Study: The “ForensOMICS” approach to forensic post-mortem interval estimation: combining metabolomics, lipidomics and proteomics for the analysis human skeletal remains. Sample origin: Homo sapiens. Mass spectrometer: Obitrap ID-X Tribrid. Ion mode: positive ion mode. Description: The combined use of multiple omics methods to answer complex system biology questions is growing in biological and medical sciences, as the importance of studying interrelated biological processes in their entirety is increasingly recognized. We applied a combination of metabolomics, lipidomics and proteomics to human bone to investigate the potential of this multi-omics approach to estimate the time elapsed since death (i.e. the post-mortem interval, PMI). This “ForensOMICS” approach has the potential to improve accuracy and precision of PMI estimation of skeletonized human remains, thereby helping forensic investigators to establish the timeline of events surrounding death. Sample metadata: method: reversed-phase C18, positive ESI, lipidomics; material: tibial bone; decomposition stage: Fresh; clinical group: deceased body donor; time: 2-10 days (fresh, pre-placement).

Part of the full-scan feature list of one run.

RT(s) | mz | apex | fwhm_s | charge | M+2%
605 | 696.593 | 8.1e5 | 5 | - | -
605 | 601.471 | 8.0e5 | 4 | - | -
605 | 363.311 | 6.4e5 | 31 | - | -
605 | 650.645 | 9.1e5 | 5 | - | -
606 | 866.745 | 3.4e6 | 10 | - | -
606 | 596.510 | 9.5e5 | 17 | - | -
606 | 989.677 | 9.3e5 | 5 | - | -
606 | 846.292 | 8.9e5 | 3 | - | -
606 | 665.797 | 8.1e5 | 20 | - | -
606 | 842.025 | 7.1e5 | 25 | - | -
606 | 797.498 | 1.1e6 | 10 | - | -
606 | 637.115 | 7.3e5 | 7 | - | -
607 | 936.734 | 2.4e6 | 12 | - | -
607 | 683.602 | 1.2e6 | 5 | - | -
607 | 840.677 | 8.7e5 | 15 | - | -
607 | 760.646 | 7.4e5 | 8 | - | -
607 | 994.753 | 7.7e5 | 6 | - | -
608 | 867.748 | 1.8e6 | 12 | - | -
608 | 624.629 | 9.3e5 | 5 | - | -
608 | 491.877 | 8.4e5 | 25 | - | -
608 | 651.456 | 8.4e5 | 62 | - | -
609 | 524.709 | 8.1e5 | 17 | - | -
609 | 824.697 | 7.9e5 | 8 | - | -
609 | 935.730 | 3.2e6 | 12 | - | -
609 | 817.692 | 2.6e6 | 10 | 1 | 26
609 | 866.693 | 1.5e6 | 17 | - | -
609 | 578.414 | 1.1e6 | 13 | - | -
609 | 607.764 | 9.1e5 | 5 | - | -
609 | 954.831 | 8.3e5 | 10 | - | -
609 | 508.327 | 7.6e5 | 4 | - | -
609 | 999.812 | 7.3e5 | 17 | - | -
610 | 536.404 | 9.4e5 | 5 | - | -
610 | 868.753 | 7.5e5 | 14 | - | -
610 | 584.437 | 6.6e5 | 37 | - | -
610 | 812.698 | 1.8e6 | 5 | 1 | -
610 | 509.699 | 7.4e5 | 10 | - | -
611 | 865.689 | 2.5e6 | 16 | - | -
611 | 919.734 | 1.5e6 | 13 | - | -
611 | 636.781 | 1.4e6 | 13 | - | -
611 | 957.792 | 1.3e6 | 13 | - | -
611 | 895.779 | 8.2e5 | 10 | - | -
612 | 919.779 | 2.0e6 | 10 | - | -
612 | 619.622 | 1.3e6 | 5 | - | -
612 | 620.633 | 9.1e5 | 4 | - | -
612 | 980.848 | 7.4e5 | 15 | - | -
612 | 612.427 | 7.3e5 | 22 | 3 | -
612 | 838.710 | 6.7e5 | 8 | 1 | -
613 | 920.790 | 2.6e6 | 11 | 1 | -
613 | 850.749 | 2.2e6 | 11 | 1 | -
613 | 548.394 | 2.0e6 | 10 | - | -
613 | 618.619 | 1.9e6 | 5 | - | -
613 | 891.703 | 1.8e6 | 16 | - | -
613 | 688.521 | 1.8e6 | 11 | - | -
613 | 684.562 | 1.5e6 | 21 | - | -
613 | 668.984 | 1.5e6 | 3 | - | -
613 | 946.807 | 1.4e6 | 12 | 1 | -
613 | 839.673 | 1.3e6 | 13 | - | -
613 | 483.409 | 1.2e6 | 14 | - | -
613 | 554.060 | 1.1e6 | 12 | - | -
613 | 622.440 | 9.8e5 | 12 | - | -
613 | 903.130 | 9.6e5 | 3 | - | -
613 | 672.526 | 8.8e5 | 6 | - | -
613 | 666.131 | 7.9e5 | 15 | - | -
613 | 968.668 | 7.8e5 | 27 | - | -
613 | 599.380 | 7.3e5 | 10 | - | -
613 | 621.895 | 6.9e5 | 29 | - | -
613 | 897.713 | 6.9e5 | 7 | - | -
613 | 980.805 | 6.7e5 | 6 | - | -
614 | 508.326 | 8.8e5 | 13 | - | -
614 | 658.611 | 7.7e5 | 5 | - | -
614 | 537.677 | 7.1e5 | 25 | - | -
614 | 442.338 | 7.0e5 | 17 | - | -
614 | 594.947 | 6.6e5 | 22 | - | -
614 | 981.278 | 1.2e6 | 4 | 1 | 39
614 | 647.459 | 9.6e5 | 16 | - | -
614 | 696.614 | 8.1e5 | 7 | 1 | -
615 | 523.002 | 8.3e5 | 8 | 3 | -
615 | 918.773 | 2.4e6 | 10 | - | -
615 | 534.388 | 6.8e5 | 11 | - | -
616 | 926.799 | 1.4e6 | 10 | - | -
616 | 980.278 | 1.1e6 | 5 | - | -
616 | 598.086 | 1.0e6 | 14 | - | -
616 | 568.735 | 1.0e6 | 16 | - | -
616 | 968.809 | 6.7e5 | 5 | - | -
617 | 859.700 | 1.6e6 | 9 | - | -
617 | 584.473 | 9.1e5 | 24 | - | -
617 | 469.362 | 7.6e5 | 9 | 2 | -
618 | 593.089 | 1.1e6 | 5 | - | -
618 | 840.757 | 1.0e6 | 7 | - | -
618 | 966.794 | 9.9e5 | 7 | - | -
618 | 722.630 | 9.4e5 | 7 | - | -
618 | 927.805 | 8.2e5 | 7 | - | -
618 | 627.437 | 8.1e5 | 6 | - | -
618 | 583.745 | 7.9e5 | 7 | - | -
618 | 917.718 | 8.1e5 | 14 | - | -
620 | 749.038 | 2.0e6 | 10 | - | -
620 | 826.713 | 2.0e6 | 4 | - | -
620 | 875.753 | 1.2e6 | 22 | - | -
620 | 938.830 | 1.2e6 | 13 | 1 | -
620 | 552.687 | 6.6e5 | 12 | - | -
620 | 902.780 | 2.0e6 | 12 | 1 | -
620 | 848.734 | 1.9e6 | 18 | - | -
620 | 884.779 | 1.7e6 | 10 | - | -
620 | 892.707 | 1.2e6 | 16 | - | -
621 | 911.807 | 2.4e6 | 17 | - | -
621 | 967.837 | 7.3e5 | 7 | - | -
622 | 906.669 | 9.2e5 | 9 | 1 | -
623 | 845.088 | 8.9e5 | 4 | - | -
624 | 940.793 | 3.5e6 | 12 | 1 | -
624 | 843.583 | 3.1e6 | 4 | 2 | -
624 | 874.749 | 2.1e6 | 24 | - | -
624 | 771.051 | 1.7e6 | 9 | - | -
624 | 731.961 | 1.5e6 | 3 | - | -
624 | 1097.796 | 1.5e6 | 7 | - | -
624 | 841.524 | 1.4e6 | 3 | - | -
624 | 744.583 | 1.3e6 | 4 | - | -
624 | 753.472 | 1.3e6 | 23 | - | -
624 | 735.023 | 1.3e6 | 3 | - | -
624 | 966.833 | 1.2e6 | 9 | - | -
624 | 859.104 | 1.1e6 | 9 | - | -
624 | 709.948 | 1.1e6 | 14 | - | -
624 | 877.664 | 1.1e6 | 16 | - | -
624 | 801.062 | 1.1e6 | 3 | - | -
624 | 910.626 | 9.7e5 | 3 | - | -
624 | 888.613 | 9.5e5 | 5 | - | -
624 | 726.641 | 7.7e5 | 3 | - | -
624 | 994.863 | 3.6e6 | 13 | - | -
624 | 879.612 | 3.4e6 | 26 | - | -
624 | 901.625 | 3.0e6 | 6 | - | -
624 | 1184.844 | 2.4e6 | 3 | - | -
624 | 866.098 | 1.8e6 | 15 | 2 | -
624 | 698.609 | 1.6e6 | 4 | - | -
624 | 1053.769 | 1.3e6 | 5 | - | -
624 | 680.598 | 1.2e6 | 4 | - | -
624 | 968.166 | 1.2e6 | 3 | - | -
624 | 1082.804 | 1.1e6 | 13 | - | -
624 | 994.751 | 1.0e6 | 2 | - | -
624 | 656.531 | 9.8e5 | 6 | - | -
624 | 760.646 | 9.7e5 | 5 | 1 | -
624 | 823.075 | 9.7e5 | 13 | - | -
624 | 903.129 | 8.5e5 | 9 | - | -
624 | 863.536 | 8.3e5 | 3 | - | -
624 | 927.707 | 8.0e5 | 7 | - | -
624 | 1020.879 | 7.9e5 | 15 | 1 | -
624 | 628.500 | 7.8e5 | 8 | - | -
624 | 601.470 | 7.6e5 | 32 | - | -
624 | 663.571 | 7.1e5 | 4 | - | -
624 | 1012.693 | 6.7e5 | 5 | - | -
625 | 712.641 | 1.5e6 | 7 | - | -
625 | 1010.858 | 1.5e6 | 12 | 1 | -
625 | 776.573 | 7.2e5 | 38 | - | -
625 | 953.648 | 7.7e5 | 14 | - | -
626 | 894.803 | 1.8e6 | 12 | - | -
627 | 846.754 | 1.7e6 | 6 | - | -
627 | 847.758 | 1.5e6 | 5 | - | -
627 | 999.821 | 8.8e5 | 13 | - | -
627 | 989.858 | 8.1e5 | 11 | - | -
627 | 969.851 | 7.7e5 | 10 | - | -
627 | 601.518 | 7.0e5 | 14 | - | -
627 | 513.419 | 6.7e5 | 58 | - | -
627 | 858.602 | 3.1e6 | 6 | - | -
627 | 923.638 | 2.0e6 | 11 | - | -
627 | 945.652 | 2.0e6 | 2 | 2 | -
627 | 573.488 | 2.0e6 | 12 | 1 | -
627 | 793.065 | 1.9e6 | 2 | - | -
627 | 888.111 | 1.8e6 | 3 | - | -
627 | 775.484 | 1.7e6 | 6 | 2 | -
627 | 815.078 | 1.6e6 | 13 | - | -
627 | 1009.743 | 1.5e6 | 6 | - | -
627 | 797.999 | 1.4e6 | 7 | - | -
627 | 665.921 | 1.4e6 | 11 | - | -
627 | 990.179 | 1.3e6 | 4 | - | -
627 | 819.511 | 1.3e6 | 10 | 2 | -
627 | 909.622 | 1.3e6 | 13 | - | -
627 | 732.462 | 1.2e6 | 4 | - | -
627 | 1038.778 | 1.2e6 | 7 | - | -
627 | 967.665 | 1.2e6 | 4 | - | -
627 | 523.473 | 1.2e6 | 5 | - | -
627 | 1126.830 | 1.0e6 | 30 | - | -
627 | 1170.857 | 1.0e6 | 5 | - | -
627 | 557.445 | 8.2e5 | 9 | - | -
627 | 925.142 | 6.9e5 | 10 | - | -
627 | 886.052 | 6.9e5 | 5 | - | -
627 | 637.115 | 6.8e5 | 7 | - | -
628 | 814.712 | 1.5e6 | 5 | 1 | -
628 | 744.653 | 9.9e5 | 5 | - | -
628 | 508.660 | 6.7e5 | 15 | - | -
629 | 634.648 | 3.0e6 | 6 | 1 | -
630 | 949.826 | 9.3e5 | 27 | - | -
630 | 881.117 | 8.8e5 | 14 | - | -
630 | 872.771 | 2.2e6 | 6 | 1 | -
630 | 672.627 | 2.1e6 | 5 | 1 | -
630 | 665.419 | 1.4e6 | 3 | - | -
630 | 968.846 | 1.4e6 | 13 | - | -
630 | 687.934 | 9.3e5 | 6 | - | -
630 | 898.788 | 7.6e5 | 2 | - | -
630 | 842.025 | 7.2e5 | 12 | - | -
630 | 599.503 | 6.8e5 | 7 | - | -
631 | 995.867 | 2.2e6 | 12 | 1 | -
631 | 924.139 | 1.7e6 | 3 | - | -
